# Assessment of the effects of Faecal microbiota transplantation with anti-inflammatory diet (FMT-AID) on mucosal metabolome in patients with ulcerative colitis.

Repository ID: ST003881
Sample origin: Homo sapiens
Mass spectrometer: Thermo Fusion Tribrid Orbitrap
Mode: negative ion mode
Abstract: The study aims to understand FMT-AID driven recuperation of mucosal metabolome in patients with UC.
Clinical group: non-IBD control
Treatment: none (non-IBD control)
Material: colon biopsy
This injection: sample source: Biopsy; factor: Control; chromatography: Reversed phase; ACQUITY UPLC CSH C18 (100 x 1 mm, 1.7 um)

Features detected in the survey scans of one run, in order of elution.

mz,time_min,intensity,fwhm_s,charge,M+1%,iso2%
184.9159,0.41,4.7e4,19,-,-,-
99.9256,0.41,4.6e4,23,-,-,-
307.8907,0.41,4.0e4,19,-,-,-
91.0133,0.41,3.5e4,14,-,-,-
159.9390,0.41,2.8e4,18,-,-,-
424.8182,0.41,2.0e4,18,-,-,-
311.8336,0.41,2.0e4,18,-,-,-
369.8611,0.41,1.7e4,21,-,-,-
283.9135,0.41,1.4e4,19,-,-,-
241.8921,0.41,1.2e4,19,-,-,-
357.8730,0.41,1.1e4,16,-,-,-
142.9289,0.41,9.5e3,16,-,-,-
286.9699,0.41,7.6e3,21,-,-,-
158.9409,0.41,5.9e3,7,-,-,-
286.9122,0.41,5.2e3,16,-,-,-
205.9359,0.44,4.3e4,23,-,-,-
134.8945,0.44,3.5e4,18,-,-,-
145.9235,0.44,2.5e4,19,-,-,-
101.9336,0.44,2.2e4,19,-,-,-
130.9440,0.44,1.8e4,21,-,-,-
161.9356,0.44,1.3e4,14,-,-,-
116.9314,0.44,1.1e4,18,-,-,-
98.9390,0.44,8.1e3,14,-,-,-
117.9189,0.44,6.2e3,9,-,-,-
365.8840,0.47,6.5e4,19,-,-,-
246.8866,0.47,5.6e4,19,-,-,-
91.0052,0.47,3.4e4,18,-,-,-
215.8685,0.47,2.5e4,21,-,-,-
217.8656,0.47,1.8e4,19,-,-,-
231.8714,0.47,1.1e4,21,-,-,-
174.9514,0.47,1.1e4,27,-,-,-
132.9233,0.49,1.1e5,12,-,-,-
225.8974,0.49,9.6e4,18,-,-,-
197.9024,0.49,5.1e4,14,-,-,-
264.9272,0.49,4.5e4,9,-,-,-
291.8838,0.49,3.6e4,19,-,-,-
234.9774,0.49,2.2e4,5,-,-,-
146.9611,0.52,1.0e5,9,-,-,-
114.9885,0.52,7.4e4,7,-,-,-
102.9886,0.52,6.2e4,7,-,-,-
178.9489,0.52,6.1e4,9,-,-,-
204.9667,0.52,4.6e4,7,-,-,-
198.9227,0.52,4.5e4,7,-,-,-
154.9327,0.52,4.0e4,7,-,-,-
372.8996,0.52,3.2e4,9,-,-,-
424.9089,0.55,1.1e5,5,-,-,-
296.9511,0.55,1.0e5,9,-,-,-
173.0067,0.55,8.1e4,9,-,-,-
157.0117,0.58,6.1e4,7,-,-,-
243.9663,0.67,1.2e5,7,-,-,-
113.0354,0.67,1.0e5,7,-,-,-
193.9895,0.67,7.2e4,12,-,-,-
161.0449,0.70,1.3e5,11,-,-,-
125.0066,0.70,1.3e5,7,-,-,-
134.0344,0.70,1.2e5,5,-,-,-
326.1095,0.70,1.1e5,5,-,-,-
131.0825,0.70,1.1e5,11,-,-,-
113.0242,0.70,1.0e5,9,-,-,-
189.0517,0.70,1.0e5,7,-,-,-
114.0195,0.70,9.8e4,11,-,-,-
173.5382,0.70,9.3e4,21,-,-,-
178.0183,0.70,8.8e4,9,-,-,-
71.0137,0.70,8.1e4,7,-,-,-
119.0348,0.70,7.7e4,14,-,-,-
242.0800,0.70,6.7e4,9,-,-,-
146.0580,0.70,6.6e4,7,-,-,-
143.0350,0.70,6.2e4,9,-,-,-
116.9999,0.70,6.0e4,7,-,-,-
272.0654,0.73,1.2e5,7,-,-,-
139.0010,0.73,1.0e5,7,-,-,-
323.9940,0.73,1.0e5,5,-,-,-
194.9850,0.73,1.0e5,5,-,-,-
204.9425,0.73,9.2e4,9,-,-,-
168.9887,0.73,9.2e4,7,-,-,-
366.1091,0.73,9.1e4,7,-,-,-
258.0751,0.73,8.7e4,5,-,-,-
252.0087,0.73,8.7e4,7,-,-,-
145.0314,0.73,8.7e4,9,-,-,-
427.0891,0.73,8.3e4,5,-,-,-
251.9979,0.73,8.1e4,5,-,-,-
324.9904,0.73,7.9e4,5,-,-,-
164.9802,0.73,7.8e4,5,-,-,-
240.0329,0.73,7.6e4,7,-,-,-
163.0054,0.73,5.3e4,7,-,-,-
187.0381,0.73,4.9e4,7,-,-,-
190.9984,0.73,4.3e4,9,-,-,-
203.9461,0.73,4.3e4,7,-,-,-
193.0354,0.76,1.3e5,12,-,-,-
312.0256,0.76,1.2e5,12,-,-,-
405.0504,0.76,1.2e5,7,-,-,-
96.9867,0.76,1.1e5,25,-,-,-
397.0794,0.76,9.6e4,5,-,-,-
228.0279,0.76,9.5e4,7,-,-,-
216.0198,0.76,9.5e4,7,-,-,-
175.0419,0.76,8.5e4,7,-,-,-
279.0338,0.76,8.3e4,7,-,-,-
387.0924,0.76,7.7e4,7,-,-,-
161.0256,0.76,6.5e4,11,-,-,-
219.9782,0.76,6.3e4,7,-,-,-
96.9798,0.76,5.2e4,12,-,-,-
101.0243,0.79,1.3e5,21,-,-,-
168.0359,0.79,1.2e5,7,-,-,-
290.0996,0.79,9.6e4,7,-,-,-
447.0718,0.79,8.6e4,7,-,-,-
85.0293,0.79,7.8e4,18,-,-,-
233.0780,0.79,6.5e4,9,-,-,-
533.1059,0.79,6.4e4,7,-,-,-
266.0883,0.79,6.1e4,9,-,-,-
390.0920,0.79,4.1e4,7,-,-,-
303.0492,0.79,3.9e4,9,-,-,-
364.9853,0.82,1.2e5,9,-,-,-
344.9163,0.82,1.2e5,7,-,-,-
314.9932,0.82,9.9e4,9,-,-,-
296.9826,0.82,8.7e4,9,-,-,-
300.9095,0.82,7.1e4,5,-,-,-
258.0386,0.82,6.3e4,19,-,-,-
414.0616,0.82,6.1e4,5,-,-,-
301.0445,0.82,5.8e4,9,-,-,-
585.0776,0.82,5.8e4,7,-,-,-
202.9324,0.82,5.7e4,5,-,-,-
219.9466,0.82,4.6e4,9,-,-,-
163.0247,0.82,4.0e4,14,-,-,-
368.0594,0.82,3.5e4,7,-,-,-
220.0827,0.82,3.2e4,7,-,-,-
259.0303,0.82,3.1e4,10,-,-,-
269.0547,0.82,2.6e4,9,-,-,-
537.0632,0.85,1.3e5,10,-,-,-
398.8864,0.85,1.2e5,7,-,-,-
98.9737,0.85,1.1e5,28,-,-,-
201.0349,0.85,1.1e5,7,-,-,-
423.9932,0.85,1.1e5,7,-,-,-
274.1048,0.85,1.0e5,7,-,-,-
203.7991,0.85,9.8e4,9,-,-,-
209.0667,0.85,7.9e4,9,-,-,-
149.0455,0.85,6.6e4,10,-,-,-
586.0465,0.85,6.0e4,7,-,-,-
372.0815,0.85,5.8e4,7,-,-,-
202.9962,0.85,5.2e4,7,-,-,-
194.9512,0.85,4.1e4,21,-,-,-
176.8366,0.85,4.0e4,16,-,-,-
462.9625,0.85,3.9e4,9,-,-,-
233.0070,0.85,3.4e4,9,-,-,-
83.0137,0.85,2.8e4,21,-,-,-
258.9761,0.85,2.2e4,28,-,-,-
241.0122,0.88,1.1e5,21,-,-,-
419.0682,0.88,9.4e4,9,-,-,-
500.1263,0.88,7.6e4,12,-,-,-
319.0437,0.88,7.3e4,28,-,-,-
390.0809,0.88,6.8e4,18,-,-,-
365.0490,0.88,6.2e4,12,-,-,-
685.1113,0.88,5.9e4,7,-,-,-
585.1442,0.88,5.6e4,7,-,-,-
525.0532,0.88,5.3e4,5,-,-,-
161.0626,0.88,5.2e4,14,-,-,-
261.0730,0.88,4.9e4,14,-,-,-
441.0695,0.88,4.1e4,7,-,-,-
518.1367,0.88,3.9e4,9,-,-,-
158.9253,0.88,3.7e4,19,-,-,-
194.9160,0.88,3.7e4,16,-,-,-
538.1184,0.88,2.9e4,12,-,-,-
231.0276,0.88,2.8e4,19,-,-,-
617.2055,0.88,2.3e4,11,-,-,-
421.0391,0.88,2.2e4,16,-,-,-
275.0177,0.88,2.2e4,7,-,-,-
291.0125,0.91,1.2e5,11,-,-,-
383.0469,0.91,1.0e5,9,-,-,-
126.9801,0.91,9.6e4,37,-,-,-
361.0179,0.91,8.2e4,9,-,-,-
427.0539,0.91,7.9e4,11,1,45,-
469.0603,0.91,7.5e4,16,-,-,-
763.1928,0.91,7.5e4,12,-,-,-
379.0285,0.91,5.6e4,9,-,-,-
294.9278,0.91,5.5e4,18,-,-,-
797.0939,0.91,5.4e4,7,-,-,-
371.0150,0.91,5.2e4,25,-,-,-
602.0302,0.91,4.7e4,14,-,-,-
343.0202,0.91,4.2e4,21,-,-,-
478.0970,0.91,4.1e4,14,-,-,-
154.9750,0.91,4.0e4,55,-,-,-
152.0022,0.91,3.5e4,21,-,-,-
178.9402,0.91,3.5e4,21,-,-,-
417.0208,0.91,3.0e4,14,-,-,-
496.0034,0.91,2.7e4,18,-,-,-
408.0470,0.91,2.4e4,7,-,-,-
318.0945,0.91,2.4e4,9,-,-,-
428.8475,0.91,2.0e4,16,-,-,-
134.9503,0.91,1.7e4,18,-,-,-
326.9797,0.91,1.6e4,14,-,-,-
208.9622,0.94,1.3e5,26,-,-,-
115.9206,0.94,1.2e5,18,-,-,-
364.9447,0.94,1.2e5,16,-,-,-
144.9234,0.94,1.1e5,16,-,-,-
162.9566,0.94,1.1e5,11,-,-,-
409.0434,0.94,1.0e5,9,-,-,-
451.0497,0.94,9.2e4,19,-,-,-
110.9756,0.94,8.7e4,14,-,-,-
250.9729,0.94,7.6e4,16,-,-,-
266.9587,0.94,7.3e4,9,-,-,-
429.0205,0.94,7.1e4,19,-,-,-
424.9660,0.94,5.9e4,16,-,-,-
429.0583,0.94,5.5e4,7,-,-,-
489.0419,0.94,5.3e4,18,-,-,-
137.8917,0.94,5.1e4,28,-,-,-
194.9412,0.94,4.9e4,23,-,-,-
197.8950,0.94,4.7e4,19,-,-,-
391.0329,0.94,4.5e4,11,-,-,-
574.9357,0.94,4.4e4,19,-,-,-
303.0030,0.94,4.3e4,7,-,-,-
290.0107,0.94,4.2e4,14,-,-,-
510.8595,0.94,4.0e4,14,-,-,-
552.9536,0.94,4.0e4,16,-,-,-
396.8876,0.94,3.7e4,23,-,-,-
272.9441,0.94,3.7e4,5,-,-,-
124.9913,0.94,3.5e4,12,-,-,-
260.9337,0.94,3.5e4,11,-,-,-
268.9834,0.94,2.7e4,18,-,-,-
356.9913,0.94,2.7e4,9,-,-,-
190.9517,0.94,2.4e4,30,-,-,-
306.9393,0.94,2.4e4,16,-,-,-
268.9162,0.94,2.3e4,9,-,-,-
484.9869,0.94,2.0e4,12,-,-,-
443.8121,0.94,1.9e4,21,-,-,-
181.9001,0.94,1.9e4,11,-,-,-
284.9784,0.94,1.9e4,23,-,-,-
192.9677,0.94,1.9e4,11,-,-,-
617.0298,0.94,1.8e4,11,-,-,-
526.0347,0.94,1.7e4,12,-,-,-
101.9336,0.94,1.7e4,11,-,-,-
285.0020,0.94,1.5e4,11,-,-,-
152.9958,0.96,1.3e5,51,-,-,-
294.9991,0.96,9.4e4,28,-,-,-
388.0652,0.96,9.2e4,16,-,-,-
402.0111,0.96,7.2e4,7,-,-,-
290.0884,0.96,7.2e4,19,-,-,-
326.0650,0.96,6.5e4,18,-,-,-
381.8118,0.96,6.5e4,21,-,-,-
476.9584,0.96,6.1e4,25,-,-,-
319.8115,0.96,5.3e4,25,-,-,-
701.1920,0.96,3.6e4,9,-,-,-
194.9279,0.96,3.4e4,9,-,-,-
259.0308,0.96,3.4e4,30,-,-,-
358.9479,0.96,2.9e4,33,-,-,-
330.8706,0.96,2.6e4,25,-,-,-
438.9816,0.96,2.3e4,19,-,-,-
268.0498,0.96,1.8e4,28,-,-,-
305.8135,0.96,1.8e4,7,-,-,-
666.1060,0.96,1.5e4,9,-,-,-
348.9498,0.96,1.4e4,7,-,-,-
146.9618,0.96,1.4e4,28,-,-,-
102.0195,0.96,1.2e4,11,-,-,-
118.9483,0.99,4.5e4,33,-,-,-
96.9802,0.99,4.5e4,19,-,-,-
356.9900,0.99,3.6e4,48,-,-,-
303.8166,0.99,2.7e4,23,-,-,-
365.8167,0.99,2.4e4,12,-,-,-
383.8089,0.99,2.3e4,19,-,-,-
236.0236,0.99,2.1e4,7,-,-,-
328.0620,0.99,2.0e4,14,-,-,-
82.9788,0.99,1.4e4,30,-,-,-
99.9256,0.99,1.4e4,7,-,-,-
238.9771,1.02,1.1e5,7,-,-,-
303.0125,1.02,9.5e4,14,-,-,-
159.0106,1.02,8.9e4,9,-,-,-
261.8054,1.02,6.3e4,25,-,-,-
350.0414,1.02,5.9e4,9,-,-,-
221.9025,1.02,5.6e4,30,-,-,-
442.1205,1.02,5.6e4,7,-,-,-
214.9963,1.02,5.0e4,14,-,-,-
133.0179,1.02,4.7e4,12,-,-,-
232.9396,1.02,4.6e4,18,-,-,-
159.9652,1.02,4.0e4,26,-,-,-
321.8087,1.02,3.5e4,26,-,-,-
321.0230,1.02,2.8e4,16,-,-,-
167.8367,1.02,2.8e4,28,-,-,-
80.9760,1.02,2.6e4,28,-,-,-
381.8801,1.02,2.2e4,12,-,-,-
233.8349,1.02,2.0e4,7,-,-,-
434.0707,1.02,1.9e4,16,-,-,-
236.9784,1.02,1.8e4,26,-,-,-
366.9152,1.02,1.2e4,16,-,-,-
71.0137,1.05,1.2e5,14,-,-,-
350.9502,1.05,8.6e4,9,-,-,-
332.0310,1.05,8.3e4,9,-,-,-
386.9738,1.05,7.2e4,18,-,-,-
289.0178,1.05,6.1e4,7,-,-,-
190.9729,1.05,5.7e4,28,-,-,-
363.0336,1.05,4.7e4,14,-,-,-
219.0147,1.05,4.1e4,9,-,-,-
284.8428,1.05,3.4e4,12,-,-,-
328.9682,1.05,3.3e4,9,-,-,-
80.9759,1.05,2.9e4,16,-,-,-
169.8335,1.05,2.7e4,16,-,-,-
112.9879,1.05,2.7e4,12,-,-,-
143.9703,1.05,2.6e4,23,-,-,-
222.8423,1.05,2.4e4,19,-,-,-
386.9268,1.05,1.7e4,21,-,-,-
177.0405,1.05,1.3e4,28,-,-,-
133.0165,1.08,1.2e5,11,1,16,-
142.9985,1.08,1.1e5,16,-,-,-
435.0547,1.08,1.0e5,7,-,-,-
373.0655,1.08,9.7e4,7,-,-,-
133.0111,1.08,8.6e4,14,-,-,-
211.0015,1.08,8.5e4,11,-,-,-
132.9965,1.08,8.3e4,14,-,-,-
257.0070,1.08,6.0e4,7,-,-,-
245.0071,1.08,5.9e4,21,-,-,-
96.9717,1.08,5.4e4,12,-,-,-
244.0229,1.08,4.7e4,9,-,-,-
237.0254,1.08,4.1e4,9,-,-,-
304.1153,1.08,4.0e4,11,-,-,-
343.0520,1.08,4.0e4,11,-,-,-
254.0155,1.08,3.2e4,11,-,-,-
154.8687,1.08,3.0e4,30,-,-,-
156.8658,1.08,2.5e4,19,-,-,-
81.9781,1.08,1.8e4,35,-,-,-
608.1511,1.08,1.6e4,33,-,-,-
133.0249,1.08,1.6e4,11,-,-,-
210.9829,1.08,1.5e4,11,-,-,-
189.0340,1.11,1.1e5,7,-,-,-
257.8792,1.11,7.9e4,28,-,-,-
332.1102,1.11,4.5e4,5,-,-,-
337.0779,1.11,3.8e4,11,-,-,-
295.8529,1.11,2.9e4,28,-,-,-
233.0780,1.11,2.5e4,14,-,-,-
145.0142,1.11,2.1e4,117,-,-,-
448.0865,1.11,1.9e4,30,-,-,-
133.0092,1.11,1.9e4,12,-,-,-
482.1024,1.14,8.1e4,7,-,-,-
259.8763,1.14,5.1e4,18,-,-,-
89.0332,1.14,3.2e4,7,-,-,-
116.0716,1.14,3.1e4,9,-,-,-
223.8995,1.14,1.6e4,25,-,-,-
445.8878,1.14,1.4e4,41,-,-,-
301.0427,1.17,1.1e5,7,-,-,-
459.0678,1.17,2.1e4,30,-,-,-
287.9581,1.17,2.0e4,18,-,-,-
268.9162,1.17,1.2e4,12,-,-,-
378.9815,1.20,7.1e4,46,-,-,-
298.9106,1.20,5.1e4,39,-,-,-
307.0481,1.20,3.4e4,16,-,-,-
80.9663,1.20,1.9e4,30,-,-,-
197.8021,1.20,1.5e4,21,-,-,-
300.0395,1.20,1.0e4,21,-,-,-
89.0332,1.23,6.0e4,9,-,-,-
200.9335,1.23,5.4e4,21,-,-,-
96.9713,1.23,4.3e4,30,-,-,-
78.9187,1.23,2.6e4,51,-,-,-
289.0374,1.23,1.6e4,12,-,-,-
241.7580,1.23,1.6e4,32,-,-,-
182.9231,1.23,1.1e4,7,-,-,-
171.0063,1.26,1.1e5,12,-,-,-
245.8104,1.26,5.5e4,26,-,-,-
157.8628,1.26,3.7e4,46,-,-,-
260.9251,1.26,2.0e4,28,-,-,-
273.8240,1.26,1.6e4,16,-,-,-
140.9302,1.26,1.4e4,16,-,-,-
277.8868,1.26,1.4e4,21,-,-,-
171.9469,1.26,1.3e4,11,-,-,-
206.9379,1.26,1.1e4,16,-,-,-
281.0199,1.26,1.0e4,12,-,-,-
160.0299,1.29,9.9e4,11,-,-,-
138.9332,1.29,4.2e4,14,-,-,-
126.9981,1.29,4.1e4,14,-,-,-
243.9683,1.29,2.9e4,11,-,-,-
194.9872,1.29,2.8e4,12,-,-,-
173.0263,1.29,2.0e4,12,-,-,-
210.9507,1.29,2.0e4,25,-,-,-
201.0170,1.29,1.7e4,14,-,-,-
178.9942,1.29,1.4e4,21,-,-,-
271.8270,1.29,1.3e4,21,-,-,-
239.8211,1.29,1.3e4,7,-,-,-
230.9443,1.29,9.5e3,11,-,-,-
125.0010,1.32,1.2e5,14,-,-,-
223.9181,1.32,6.5e4,12,-,-,-
208.9536,1.32,5.5e4,27,-,-,-
217.8834,1.32,5.3e4,12,-,-,-
148.9800,1.32,5.0e4,16,-,-,-
231.9677,1.32,4.3e4,9,-,-,-
275.8896,1.32,3.9e4,28,-,-,-
211.8940,1.32,2.9e4,14,-,-,-
251.8632,1.32,2.4e4,11,-,-,-
249.8661,1.32,2.1e4,16,-,-,-
225.9152,1.32,2.0e4,21,-,-,-
169.8994,1.32,2.0e4,14,-,-,-
159.8600,1.32,1.9e4,14,-,-,-
171.8964,1.32,1.3e4,7,-,-,-
345.0788,1.32,1.1e4,7,-,-,-
170.9022,1.32,1.0e4,16,-,-,-
286.9708,1.32,1.0e4,9,-,-,-
223.8316,1.35,5.3e4,46,-,-,-
366.0576,1.35,2.4e4,14,-,-,-
199.8103,1.35,1.7e4,11,-,-,-
318.9968,1.35,1.7e4,27,-,-,-
88.9321,1.35,1.4e4,7,-,-,-
122.8941,1.35,1.4e4,55,-,-,-
179.8414,1.35,1.3e4,34,-,-,-
239.7604,1.35,1.1e4,28,-,-,-
221.8345,1.37,8.9e4,46,-,-,-
136.9176,1.37,1.6e4,34,-,-,-
192.9700,1.37,1.6e4,12,-,-,-
